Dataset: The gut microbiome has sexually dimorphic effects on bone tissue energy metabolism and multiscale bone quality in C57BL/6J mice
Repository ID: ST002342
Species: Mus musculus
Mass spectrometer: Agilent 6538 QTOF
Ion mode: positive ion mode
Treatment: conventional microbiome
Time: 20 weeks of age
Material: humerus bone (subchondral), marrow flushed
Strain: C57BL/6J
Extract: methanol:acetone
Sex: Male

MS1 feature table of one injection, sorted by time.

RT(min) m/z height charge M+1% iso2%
19.83 195.909 3.3e3 - - -
19.83 137.962 2.9e3 - - -
19.83 297.164 1.5e3 - - -
19.85 138.101 2.3e3 - - -
19.85 112.987 1.5e3 - - -
19.85 111.011 1.4e3 - - -
19.85 140.981 1.2e3 - - -
19.87 164.992 2.7e3 - - -
19.87 220.932 1.4e3 - - -
19.90 120.078 1.3e3 - - -
19.92 172.856 1.6e3 - - -
19.92 240.958 1.1e3 - - -
19.94 126.124 1.7e3 - - -
19.94 102.127 1.7e3 - - -
19.94 381.291 1.5e3 - - -
19.94 105.068 1.3e3 - - -
19.94 217.857 1.2e3 - - -
19.94 425.210 1.2e3 - - -
19.96 146.077 1.2e3 - - -
19.99 147.087 1.7e3 - - -
19.99 135.001 1.6e3 - - -
19.99 114.088 1.3e3 - - -
19.99 177.950 1.1e3 - - -
19.99 105.008 9.9e2 - - -
20.01 110.970 1.9e3 - - -
20.01 110.060 1.6e3 - - -
20.03 111.940 2.1e3 - - -
20.03 121.968 1.7e3 - - -
20.03 267.113 1.1e3 - - -
20.05 138.097 1.7e3 - - -
20.05 270.912 1.4e3 - - -
20.05 108.077 1.2e3 - - -
20.08 120.964 6.5e3 - - -
20.08 161.977 2.0e3 - - -
20.08 193.972 1.4e3 - - -
20.08 220.870 9.2e2 - - -
20.10 158.976 3.3e3 - - -
20.10 138.961 1.8e3 - - -
20.10 142.958 1.6e3 - - -
20.12 100.939 5.2e3 - - -
